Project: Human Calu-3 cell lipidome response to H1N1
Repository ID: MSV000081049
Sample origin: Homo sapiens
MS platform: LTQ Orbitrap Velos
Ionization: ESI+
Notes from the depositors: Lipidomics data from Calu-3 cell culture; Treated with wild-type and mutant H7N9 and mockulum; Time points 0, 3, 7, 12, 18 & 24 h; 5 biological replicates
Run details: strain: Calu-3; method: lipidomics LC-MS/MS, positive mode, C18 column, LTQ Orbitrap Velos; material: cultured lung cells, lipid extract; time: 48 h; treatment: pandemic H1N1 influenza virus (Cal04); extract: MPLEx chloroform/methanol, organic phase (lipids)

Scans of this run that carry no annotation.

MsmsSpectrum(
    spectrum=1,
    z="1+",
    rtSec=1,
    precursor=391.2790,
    peaks=[(149.021, 999), (368.884, 356), (279.952, 129), (167.031, 77), (363.897, 57), (378.879, 53), (320.849, 47)]
)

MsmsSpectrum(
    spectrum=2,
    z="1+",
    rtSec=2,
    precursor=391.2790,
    peaks=[(279.155, 999), (149.002, 886), (113.062, 319), (261.101, 258), (166.950, 172), (71.104, 70), (260.308, 60), (372.941, 45), (350.908, 42)]
)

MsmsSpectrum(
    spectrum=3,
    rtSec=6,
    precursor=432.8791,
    peaks=[(320.879, 999), (322.878, 752), (318.917, 124), (210.911, 86), (208.920, 75)]
)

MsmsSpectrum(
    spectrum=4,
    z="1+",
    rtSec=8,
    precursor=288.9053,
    peaks=[(279.952, 999), (191.021, 119), (179.040, 105), (106.085, 57)]
)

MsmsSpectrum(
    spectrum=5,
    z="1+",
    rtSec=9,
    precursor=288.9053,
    peaks=[(261.869, 999), (271.245, 127), (227.214, 110), (244.958, 100), (243.779, 73), (261.246, 52), (217.065, 52), (286.136, 52), (158.985, 46), (178.969, 43)]
)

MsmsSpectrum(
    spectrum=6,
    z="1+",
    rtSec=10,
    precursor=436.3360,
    peaks=[(98.983, 999), (409.781, 705), (320.850, 214), (318.852, 196), (210.947, 149), (419.777, 146), (371.737, 101), (212.943, 96), (140.989, 93), (369.740, 90), (138.991, 84), (408.785, 63), (379.735, 52), (330.844, 44)]
)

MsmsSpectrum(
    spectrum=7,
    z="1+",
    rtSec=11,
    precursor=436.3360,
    peaks=[(391.277, 999), (322.879, 133), (324.923, 106)]
)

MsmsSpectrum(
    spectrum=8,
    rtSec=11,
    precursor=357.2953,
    peaks=[(316.853, 999), (267.964, 379), (333.888, 340), (326.849, 205), (278.810, 99), (343.883, 60), (227.922, 57), (348.879, 54), (298.843, 46), (317.856, 46), (288.805, 45)]
)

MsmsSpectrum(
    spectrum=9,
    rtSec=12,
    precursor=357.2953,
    peaks=[(245.087, 999), (115.001, 368), (132.931, 205), (227.147, 124), (315.859, 120), (113.117, 115), (339.228, 99), (340.127, 88), (311.823, 49), (313.985, 42)]
)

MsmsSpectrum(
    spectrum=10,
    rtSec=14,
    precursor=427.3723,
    peaks=[(111.042, 999), (129.053, 748), (101.058, 486), (269.207, 149), (318.852, 90), (136.059, 82), (147.063, 80), (302.921, 49), (328.848, 41)]
)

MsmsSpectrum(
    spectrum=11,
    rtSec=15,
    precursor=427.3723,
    peaks=[(269.125, 999), (287.174, 204), (128.927, 133)]
)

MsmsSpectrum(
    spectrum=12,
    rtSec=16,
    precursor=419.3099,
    peaks=[(409.781, 999), (369.739, 885), (396.785, 558), (379.735, 363), (149.021, 291), (320.849, 231), (373.735, 202), (318.851, 183), (365.745, 103), (383.729, 91), (406.782, 90), (360.833, 79), (371.737, 74), (351.729, 72)]
)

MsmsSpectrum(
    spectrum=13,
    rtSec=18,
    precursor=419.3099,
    peaks=[(275.141, 999), (127.099, 643), (293.144, 552), (401.908, 173), (149.020, 172), (378.851, 163), (400.867, 130), (378.010, 104), (391.806, 91), (375.909, 66), (360.262, 55), (373.336, 55), (356.208, 45), (345.934, 44)]
)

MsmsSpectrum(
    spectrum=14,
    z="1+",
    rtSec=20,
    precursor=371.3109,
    peaks=[(111.042, 999), (348.898, 850), (129.053, 834), (101.058, 528), (316.855, 183), (147.062, 163), (361.956, 162), (195.032, 161), (285.004, 137), (138.991, 122), (358.893, 112), (355.063, 99), (365.742, 84), (276.811, 75)]
)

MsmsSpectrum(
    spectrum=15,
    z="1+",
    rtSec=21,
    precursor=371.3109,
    peaks=[(259.092, 999), (241.077, 372), (354.982, 279), (128.958, 273), (146.991, 214), (330.819, 51), (352.997, 47), (111.065, 42)]
)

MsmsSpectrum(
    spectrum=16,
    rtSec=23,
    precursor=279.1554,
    peaks=[(204.972, 999), (149.017, 242), (261.116, 157), (166.983, 122), (243.162, 66), (233.224, 45), (223.139, 43), (179.207, 40)]
)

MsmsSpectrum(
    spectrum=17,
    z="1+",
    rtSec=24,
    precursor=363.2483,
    peaks=[(247.069, 999), (99.063, 273), (265.085, 216), (149.002, 191), (345.047, 181), (346.091, 55), (322.013, 52)]
)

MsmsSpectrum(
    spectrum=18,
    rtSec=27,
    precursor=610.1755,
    peaks=[(355.065, 999), (221.081, 222), (299.057, 144), (285.005, 115), (281.047, 109), (239.091, 102), (415.031, 96), (149.043, 89), (400.978, 89), (318.851, 50), (229.919, 48), (227.922, 46)]
)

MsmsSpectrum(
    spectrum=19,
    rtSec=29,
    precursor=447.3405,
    peaks=[(407.783, 999), (358.894, 469), (179.033, 184), (417.778, 151), (356.895, 147), (318.851, 130), (149.021, 86), (181.031, 58), (406.782, 53), (316.855, 52), (138.991, 51), (389.773, 50)]
)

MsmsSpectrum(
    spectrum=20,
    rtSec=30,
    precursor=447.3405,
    peaks=[(289.167, 999), (141.048, 784), (430.987, 418), (429.982, 336), (307.127, 308), (428.795, 182), (388.353, 177), (384.137, 141), (411.994, 123), (411.295, 118), (404.871, 96), (405.887, 81), (419.883, 75), (148.947, 75)]
)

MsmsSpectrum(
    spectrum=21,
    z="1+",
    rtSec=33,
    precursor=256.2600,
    peaks=[(238.111, 999), (239.114, 505), (215.900, 320), (214.788, 313), (220.146, 189), (220.994, 151), (100.120, 126), (212.864, 117), (141.154, 114), (197.033, 94), (239.878, 91), (168.112, 87), (172.039, 83), (228.173, 63)]
)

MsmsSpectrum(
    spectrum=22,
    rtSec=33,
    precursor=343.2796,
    peaks=[(320.849, 999), (229.920, 362), (316.854, 231), (330.845, 218), (231.918, 195), (280.808, 140), (319.854, 102), (239.915, 96), (290.803, 64), (318.851, 61), (227.921, 56), (326.849, 54), (241.913, 40)]
)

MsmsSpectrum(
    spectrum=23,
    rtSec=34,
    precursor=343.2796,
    peaks=[(231.130, 999), (119.078, 716), (324.992, 645), (301.865, 563), (243.080, 520), (240.296, 349), (302.822, 303), (325.947, 263), (300.037, 181), (213.091, 173), (298.117, 135), (315.989, 120), (279.970, 118), (287.209, 113)]
)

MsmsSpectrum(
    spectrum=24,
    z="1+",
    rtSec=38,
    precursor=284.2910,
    peaks=[(266.261, 999), (267.195, 936), (239.169, 546), (243.007, 527), (242.187, 285), (238.259, 158), (224.059, 134), (200.170, 126), (243.944, 125), (100.000, 121), (133.091, 108), (249.228, 105), (184.163, 97), (220.781, 96)]
)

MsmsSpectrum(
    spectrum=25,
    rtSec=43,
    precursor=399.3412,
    peaks=[(255.141, 999), (299.120, 481), (273.137, 236), (381.042, 168), (129.078, 113), (199.120, 74), (339.009, 63), (381.988, 52), (358.856, 49), (269.213, 47), (354.876, 42), (357.857, 41)]
)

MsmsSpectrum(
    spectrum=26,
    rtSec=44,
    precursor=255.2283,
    peaks=[(237.177, 999), (219.148, 338), (195.095, 120), (185.049, 51), (213.946, 44)]
)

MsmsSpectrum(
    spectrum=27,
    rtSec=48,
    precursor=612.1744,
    peaks=[(357.062, 999), (355.064, 641), (356.065, 378), (221.081, 320), (149.043, 195), (229.920, 165), (239.091, 156), (281.046, 141), (301.056, 131), (318.852, 127), (299.056, 122), (417.023, 108), (223.077, 99), (285.006, 95)]
)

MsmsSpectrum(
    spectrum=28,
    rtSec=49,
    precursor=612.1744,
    peaks=[(357.155, 999), (355.147, 536), (356.100, 350), (595.089, 185), (579.186, 183), (593.872, 122), (551.685, 80), (252.950, 78), (571.787, 77), (568.828, 75), (488.966, 67), (281.071, 59), (372.988, 53), (431.112, 44)]
)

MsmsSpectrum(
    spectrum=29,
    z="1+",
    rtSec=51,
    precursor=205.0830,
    peaks=[(163.949, 999), (187.159, 943), (149.097, 312), (170.009, 268), (177.075, 228), (164.805, 143), (188.143, 118), (163.066, 109), (109.863, 86)]
)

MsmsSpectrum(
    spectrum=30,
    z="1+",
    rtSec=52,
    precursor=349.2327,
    peaks=[(233.099, 999), (247.181, 461), (331.226, 448), (148.953, 407), (332.119, 310), (291.225, 154), (307.127, 127), (313.169, 116), (308.843, 115), (135.978, 108), (213.755, 107), (237.068, 100), (307.985, 99), (289.018, 94)]
)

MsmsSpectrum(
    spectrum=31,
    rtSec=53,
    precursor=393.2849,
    peaks=[(281.109, 999), (280.116, 587), (375.106, 569), (149.944, 550), (375.977, 438), (352.836, 398), (150.991, 320), (333.050, 311), (365.793, 311), (149.013, 286), (263.079, 273), (329.871, 241), (384.773, 220), (168.003, 218)]
)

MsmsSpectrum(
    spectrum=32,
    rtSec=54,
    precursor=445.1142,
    peaks=[(405.785, 999), (356.895, 615), (415.781, 249), (179.032, 215), (316.854, 123), (359.022, 108), (387.776, 65), (341.013, 61)]
)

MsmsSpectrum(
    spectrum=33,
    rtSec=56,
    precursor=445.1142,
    peaks=[(429.087, 999), (427.982, 209), (426.933, 199), (436.872, 130), (341.183, 86), (381.756, 76), (429.969, 71), (322.745, 63), (403.996, 63), (385.110, 53), (107.989, 51), (400.235, 48), (401.963, 42)]
)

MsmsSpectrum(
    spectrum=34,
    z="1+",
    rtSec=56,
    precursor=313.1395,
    peaks=[(280.808, 999), (255.886, 693), (111.042, 598), (290.804, 462), (271.162, 435), (129.053, 353), (183.098, 349), (289.809, 312), (95.084, 277), (91.053, 261), (276.805, 224), (109.100, 204), (262.801, 183), (140.161, 180)]
)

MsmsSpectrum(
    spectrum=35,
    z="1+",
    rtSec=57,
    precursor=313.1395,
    peaks=[(295.307, 999), (205.119, 845), (267.172, 511), (239.225, 445), (241.134, 430), (250.157, 324), (129.125, 285), (253.091, 279), (213.085, 252), (217.076, 219), (272.857, 213), (201.129, 206), (285.283, 193), (183.054, 170)]
)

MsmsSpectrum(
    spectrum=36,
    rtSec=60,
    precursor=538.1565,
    peaks=[(521.121, 999), (505.191, 478), (519.872, 106), (281.079, 87), (283.108, 82), (474.933, 70), (497.813, 45), (477.824, 45)]
)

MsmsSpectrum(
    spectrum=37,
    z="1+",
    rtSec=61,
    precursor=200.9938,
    peaks=[(159.967, 999), (177.978, 266), (118.966, 197), (100.955, 118), (157.024, 117), (108.043, 106), (142.001, 84), (133.989, 79), (114.053, 76), (115.979, 75), (155.880, 61), (159.004, 60), (160.011, 47), (136.952, 43)]
)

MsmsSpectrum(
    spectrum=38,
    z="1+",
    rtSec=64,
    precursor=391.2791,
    peaks=[(279.075, 999), (148.977, 820), (113.065, 236), (261.089, 210), (166.966, 149), (71.094, 60)]
)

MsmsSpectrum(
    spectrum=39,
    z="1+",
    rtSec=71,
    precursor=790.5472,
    peaks=[(605.606, 999), (730.482, 290), (524.373, 251), (745.884, 218), (772.789, 170), (781.623, 169), (773.390, 168), (764.315, 139), (746.540, 118), (607.238, 97), (772.091, 92), (646.868, 86), (490.773, 71), (339.842, 68)]
)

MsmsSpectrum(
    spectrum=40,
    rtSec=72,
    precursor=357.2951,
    peaks=[(316.853, 999), (267.964, 355), (326.848, 222), (115.037, 152), (227.922, 55), (298.843, 52)]
)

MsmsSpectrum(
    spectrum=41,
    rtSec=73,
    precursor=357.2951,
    peaks=[(245.095, 999), (114.963, 352), (315.741, 200), (339.009, 189), (132.913, 179), (113.040, 168), (227.102, 162), (339.860, 111), (316.870, 90), (341.048, 42), (297.002, 41)]
)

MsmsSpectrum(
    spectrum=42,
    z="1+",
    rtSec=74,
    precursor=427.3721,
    peaks=[(111.042, 999), (129.053, 579), (101.058, 482), (136.060, 117), (269.208, 65), (147.063, 52)]
)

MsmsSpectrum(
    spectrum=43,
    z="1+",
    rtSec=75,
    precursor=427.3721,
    peaks=[(269.126, 999), (287.115, 249), (128.957, 161), (409.299, 41)]
)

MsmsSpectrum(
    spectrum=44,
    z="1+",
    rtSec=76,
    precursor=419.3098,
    peaks=[(275.072, 999), (127.082, 537), (293.127, 453), (400.880, 188), (148.963, 142), (85.069, 121), (402.031, 78), (377.938, 61), (359.379, 56), (360.022, 55), (378.813, 53), (392.016, 51), (167.081, 48), (269.042, 42)]
)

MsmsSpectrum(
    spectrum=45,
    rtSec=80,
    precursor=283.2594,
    peaks=[(265.211, 999), (247.209, 254), (266.336, 111), (177.197, 107), (151.053, 99), (213.192, 79), (248.228, 66), (239.146, 65), (227.241, 61), (133.124, 57), (241.949, 49)]
)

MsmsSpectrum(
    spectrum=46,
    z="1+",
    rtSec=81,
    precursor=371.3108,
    peaks=[(111.043, 999), (129.053, 867), (101.058, 419), (348.899, 210), (195.032, 181), (147.063, 142), (138.991, 107), (285.005, 94), (316.855, 84), (361.958, 79), (116.968, 66), (355.069, 59), (120.980, 59), (218.064, 55)]
)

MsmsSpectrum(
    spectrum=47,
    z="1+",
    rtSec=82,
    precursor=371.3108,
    peaks=[(259.092, 999), (146.985, 218), (241.109, 214), (128.994, 179), (355.125, 162), (353.045, 50)]
)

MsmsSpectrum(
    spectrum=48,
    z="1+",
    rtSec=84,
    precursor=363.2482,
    peaks=[(247.005, 999), (99.084, 324), (345.006, 175), (265.194, 163), (148.931, 125), (345.927, 63), (302.964, 44)]
)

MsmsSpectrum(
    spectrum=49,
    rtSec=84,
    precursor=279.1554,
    peaks=[(149.021, 999), (229.920, 262), (109.099, 140), (179.030, 136), (243.208, 135), (123.116, 124), (261.217, 123), (213.891, 114), (184.185, 111), (156.159, 92)]
)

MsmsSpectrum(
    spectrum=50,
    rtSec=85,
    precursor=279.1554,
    peaks=[(205.018, 999), (149.093, 257), (167.025, 191), (261.070, 122), (237.920, 102), (233.278, 78), (243.263, 57), (262.066, 54), (251.244, 48), (137.153, 46), (163.131, 46), (234.991, 43)]
)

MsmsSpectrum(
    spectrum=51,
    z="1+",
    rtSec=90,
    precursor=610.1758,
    peaks=[(355.065, 999), (221.081, 297), (285.005, 278), (149.043, 188), (299.057, 184), (281.047, 167), (239.091, 116), (400.979, 101), (415.031, 91), (418.988, 66), (229.919, 41)]
)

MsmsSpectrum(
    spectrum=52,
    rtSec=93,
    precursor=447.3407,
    peaks=[(407.783, 999), (358.894, 435), (417.778, 181), (179.032, 161), (356.895, 145), (318.852, 138), (149.020, 82), (316.852, 54), (181.029, 53), (138.991, 49), (406.786, 43)]
)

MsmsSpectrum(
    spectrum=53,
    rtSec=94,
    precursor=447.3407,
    peaks=[(289.123, 999), (431.063, 606), (307.122, 574), (141.089, 481), (429.186, 294), (430.008, 179), (384.969, 93), (149.052, 82), (384.290, 68), (83.033, 66), (402.892, 64), (415.158, 56), (405.257, 56), (417.107, 56)]
)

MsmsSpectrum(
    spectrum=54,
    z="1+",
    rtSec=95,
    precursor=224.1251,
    peaks=[(224.124, 999), (165.052, 376), (121.063, 143), (93.069, 125), (105.032, 43), (214.926, 35), (166.953, 22), (191.877, 21), (187.881, 18)]
)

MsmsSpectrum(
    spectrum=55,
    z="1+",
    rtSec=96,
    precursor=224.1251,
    peaks=[(206.168, 999), (178.093, 520), (177.051, 376), (207.032, 358), (164.024, 189), (200.974, 171), (181.000, 159), (208.261, 142), (180.062, 138), (99.020, 123), (93.039, 122), (184.009, 114), (183.000, 83), (57.983, 70)]
)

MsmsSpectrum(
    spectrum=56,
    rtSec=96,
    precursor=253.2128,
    peaks=[(229.920, 999), (239.915, 270), (253.211, 105), (211.910, 69)]
)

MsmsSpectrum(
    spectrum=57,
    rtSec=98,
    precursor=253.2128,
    peaks=[(235.111, 999), (217.200, 334), (207.153, 115), (195.059, 113), (236.035, 106), (193.026, 73), (197.042, 63), (211.904, 59), (151.073, 52), (177.160, 46), (125.112, 46), (157.126, 44), (211.200, 43), (137.099, 41)]
)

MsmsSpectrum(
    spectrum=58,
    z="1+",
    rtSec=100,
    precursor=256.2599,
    peaks=[(238.187, 999), (239.210, 941), (215.953, 662), (214.968, 422), (220.256, 264), (197.016, 175), (200.217, 149), (220.995, 131), (239.968, 105), (202.234, 90), (211.072, 85), (82.089, 84), (150.093, 80), (194.202, 71)]
)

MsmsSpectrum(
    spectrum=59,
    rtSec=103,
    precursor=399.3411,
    peaks=[(111.043, 999), (199.070, 852), (129.053, 739), (367.741, 461), (101.058, 458), (377.738, 186), (98.983, 131), (255.191, 104), (143.009, 94), (147.063, 91), (101.095, 86), (338.722, 85), (219.913, 56)]
)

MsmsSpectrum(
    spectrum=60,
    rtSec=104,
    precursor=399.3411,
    peaks=[(255.117, 999), (299.126, 691), (273.257, 210), (381.025, 181), (128.967, 129), (358.759, 88), (338.993, 77), (357.877, 66), (111.095, 61), (382.004, 58)]
)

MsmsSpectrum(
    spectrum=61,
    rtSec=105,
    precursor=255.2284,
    peaks=[(255.228, 999), (231.918, 815), (227.922, 344), (241.913, 226), (237.181, 155), (95.084, 132), (123.115, 130), (121.100, 120), (109.100, 119), (237.917, 108), (219.208, 102), (237.217, 68), (113.095, 68), (149.130, 67)]
)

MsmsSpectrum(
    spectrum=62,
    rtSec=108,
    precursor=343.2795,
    peaks=[(320.850, 999), (330.845, 244), (316.852, 163), (319.853, 129), (229.920, 99), (318.854, 60), (240.229, 49)]
)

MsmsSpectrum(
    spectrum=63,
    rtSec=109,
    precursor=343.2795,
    peaks=[(231.128, 999), (325.124, 538), (243.056, 452), (118.984, 337), (240.065, 219), (326.033, 193), (302.009, 127), (302.881, 109), (163.179, 102), (314.970, 86), (306.778, 80), (203.144, 70), (241.073, 63), (267.833, 59)]
)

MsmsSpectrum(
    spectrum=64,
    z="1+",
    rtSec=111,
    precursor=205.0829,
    peaks=[(161.056, 999), (146.033, 697), (205.085, 652), (163.035, 333), (163.965, 273), (149.130, 255), (121.100, 233), (138.990, 229), (187.921, 219), (187.111, 205), (164.043, 174), (181.952, 169), (163.002, 162), (188.019, 150)]
)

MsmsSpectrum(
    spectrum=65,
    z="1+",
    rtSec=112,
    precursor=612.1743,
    peaks=[(357.062, 999), (355.065, 595), (356.066, 317), (221.081, 310), (149.043, 300), (299.055, 188), (287.001, 172), (417.026, 155), (402.981, 153), (285.006, 151), (301.054, 142), (223.077, 141), (281.047, 127), (286.003, 127)]
)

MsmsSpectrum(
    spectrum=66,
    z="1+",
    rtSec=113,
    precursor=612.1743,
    peaks=[(357.026, 999), (355.103, 487), (356.057, 393), (593.891, 175), (579.302, 173), (595.020, 162), (373.122, 85), (526.907, 77), (551.436, 60), (282.125, 59), (502.849, 57), (567.913, 55), (253.057, 54), (505.075, 49)]
)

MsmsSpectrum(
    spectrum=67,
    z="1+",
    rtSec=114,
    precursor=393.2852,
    peaks=[(375.132, 999), (280.207, 994), (149.114, 960), (281.245, 881), (365.956, 799), (332.937, 576), (151.038, 561), (150.038, 502), (351.956, 452), (347.042, 386), (348.124, 376), (376.843, 340), (348.925, 310), (262.246, 307)]
)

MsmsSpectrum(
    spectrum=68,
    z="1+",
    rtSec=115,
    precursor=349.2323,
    peaks=[(233.014, 999), (247.094, 787), (331.178, 590), (149.106, 358), (307.850, 294), (332.093, 272), (340.804, 227), (285.856, 191), (308.915, 86), (290.209, 84), (291.165, 83), (326.871, 80), (260.948, 77), (289.052, 76)]
)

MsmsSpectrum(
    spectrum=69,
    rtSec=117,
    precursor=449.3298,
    peaks=[(409.781, 999), (360.892, 358), (358.893, 338), (419.776, 155), (109.075, 112), (181.032, 106), (318.851, 100), (179.032, 90), (320.849, 89), (359.895, 72), (408.787, 59), (418.839, 46)]
)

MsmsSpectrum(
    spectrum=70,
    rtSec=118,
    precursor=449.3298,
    peaks=[(431.019, 999), (363.946, 835), (406.011, 806), (407.867, 772), (431.845, 764), (404.792, 556), (386.090, 469), (388.897, 396), (362.953, 380), (443.939, 379), (419.865, 366), (408.745, 324), (109.112, 319), (376.392, 317)]
)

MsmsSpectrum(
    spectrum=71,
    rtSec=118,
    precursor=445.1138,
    peaks=[(405.785, 999), (356.895, 579), (415.780, 210), (359.022, 191), (341.011, 130), (179.032, 125), (316.855, 120), (387.770, 77), (138.990, 75), (365.217, 42), (99.916, 41)]
)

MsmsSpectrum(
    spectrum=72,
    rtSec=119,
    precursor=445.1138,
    peaks=[(429.071, 999), (426.862, 203), (385.094, 116), (401.136, 92)]
)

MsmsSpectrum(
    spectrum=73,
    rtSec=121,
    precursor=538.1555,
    peaks=[(521.105, 999), (505.130, 343), (281.004, 118), (519.983, 107), (474.893, 49), (478.822, 44)]
)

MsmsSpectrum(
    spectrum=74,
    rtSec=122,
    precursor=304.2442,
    peaks=[(287.154, 999), (286.176, 823), (262.858, 372), (277.001, 369), (217.135, 184), (243.174, 133), (244.093, 129), (244.747, 100), (215.053, 87), (215.769, 77), (268.279, 69), (133.072, 69), (219.171, 59), (287.949, 43)]
)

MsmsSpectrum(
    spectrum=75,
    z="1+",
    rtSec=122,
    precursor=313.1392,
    peaks=[(280.808, 999), (111.042, 931), (290.804, 411), (129.053, 398), (271.167, 252), (109.100, 250), (255.885, 247), (183.098, 220), (257.245, 205), (91.053, 205), (115.962, 171), (151.148, 171), (140.174, 169), (140.864, 147)]
)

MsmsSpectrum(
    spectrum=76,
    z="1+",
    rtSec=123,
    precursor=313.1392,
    peaks=[(295.358, 999), (205.086, 928), (267.163, 711), (183.215, 356), (296.087, 271), (239.267, 239), (253.172, 220), (148.992, 211), (257.196, 207), (129.067, 169), (213.227, 135), (141.154, 127), (193.166, 127), (268.112, 124)]
)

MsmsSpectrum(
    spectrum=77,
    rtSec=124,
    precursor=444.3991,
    peaks=[(426.849, 999), (426.002, 832), (402.811, 432), (399.769, 305), (384.294, 237), (400.939, 200), (381.996, 177), (401.942, 137), (419.025, 135), (415.070, 124), (381.353, 123), (403.852, 122), (416.720, 110), (384.905, 108)]
)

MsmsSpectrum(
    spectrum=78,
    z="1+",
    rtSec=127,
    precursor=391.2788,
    peaks=[(279.109, 999), (148.938, 910), (113.049, 306), (261.073, 256), (166.935, 189)]
)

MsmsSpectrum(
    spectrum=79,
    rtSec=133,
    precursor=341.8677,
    peaks=[(300.765, 999), (324.305, 917), (325.098, 683), (341.865, 434), (281.929, 363), (299.030, 301), (297.918, 275), (328.937, 207), (265.151, 163), (325.855, 139), (257.004, 120), (269.279, 118), (229.154, 105), (267.221, 105)]
)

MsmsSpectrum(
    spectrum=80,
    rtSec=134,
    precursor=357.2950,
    peaks=[(316.853, 999), (267.964, 367), (326.849, 238), (115.037, 147), (227.921, 54), (298.841, 52), (317.856, 48)]
)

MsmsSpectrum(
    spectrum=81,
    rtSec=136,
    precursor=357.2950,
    peaks=[(245.093, 999), (114.968, 379), (227.138, 236), (132.925, 195), (338.941, 178), (113.149, 112), (340.005, 112), (315.766, 68), (316.896, 40)]
)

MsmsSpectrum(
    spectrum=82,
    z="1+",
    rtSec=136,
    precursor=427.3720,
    peaks=[(111.042, 999), (129.053, 742), (101.058, 531), (136.060, 147), (147.062, 74), (269.207, 73)]
)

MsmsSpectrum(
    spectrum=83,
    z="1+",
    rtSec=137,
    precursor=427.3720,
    peaks=[(269.126, 999), (287.187, 277), (129.056, 108)]
)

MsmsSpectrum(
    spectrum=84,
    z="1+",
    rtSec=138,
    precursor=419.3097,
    peaks=[(275.054, 999), (127.102, 440), (293.185, 433), (400.962, 260), (401.910, 107), (378.901, 95), (148.988, 88), (265.207, 74), (391.850, 72), (359.858, 71), (221.188, 47), (356.907, 45), (378.112, 43), (261.193, 42)]
)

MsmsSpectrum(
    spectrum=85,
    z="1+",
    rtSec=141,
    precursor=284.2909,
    peaks=[(266.116, 999), (267.153, 664), (239.123, 250), (243.000, 216), (248.174, 117), (241.082, 108), (239.951, 73), (186.959, 66), (210.131, 56), (224.054, 52), (255.309, 47), (196.213, 45), (124.141, 44)]
)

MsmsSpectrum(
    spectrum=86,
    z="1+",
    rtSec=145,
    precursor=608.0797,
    peaks=[(204.018, 999), (405.068, 814), (186.069, 119), (138.068, 115), (168.020, 56), (591.219, 55)]
)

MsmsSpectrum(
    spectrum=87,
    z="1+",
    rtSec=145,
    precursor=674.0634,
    peaks=[(277.008, 999), (323.014, 838), (369.000, 253), (222.932, 189), (279.023, 162), (249.013, 140), (322.981, 121), (295.018, 118), (305.968, 116), (219.974, 112), (162.990, 112), (324.002, 88), (251.029, 80), (192.964, 69)]
)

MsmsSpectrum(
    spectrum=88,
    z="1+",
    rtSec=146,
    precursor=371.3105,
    peaks=[(111.042, 999), (129.053, 872), (101.058, 404), (195.033, 352), (138.991, 153), (316.852, 139), (147.063, 115), (276.812, 104), (285.005, 91), (116.966, 77), (330.320, 55), (316.221, 55), (290.313, 54), (165.805, 52)]
)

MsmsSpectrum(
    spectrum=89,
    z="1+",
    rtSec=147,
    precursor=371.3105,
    peaks=[(259.173, 999), (241.129, 261), (128.975, 237), (355.063, 223), (147.035, 198), (353.226, 66)]
)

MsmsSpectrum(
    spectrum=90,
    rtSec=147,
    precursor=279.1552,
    peaks=[(149.021, 999), (179.033, 510), (261.216, 289), (229.920, 222), (181.031, 210), (255.909, 155), (279.158, 136), (239.921, 98), (158.909, 95), (159.072, 88), (236.894, 87), (203.159, 84)]
)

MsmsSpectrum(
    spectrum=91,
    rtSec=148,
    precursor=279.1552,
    peaks=[(204.998, 999), (261.151, 206), (148.946, 143), (167.080, 134), (251.099, 42)]
)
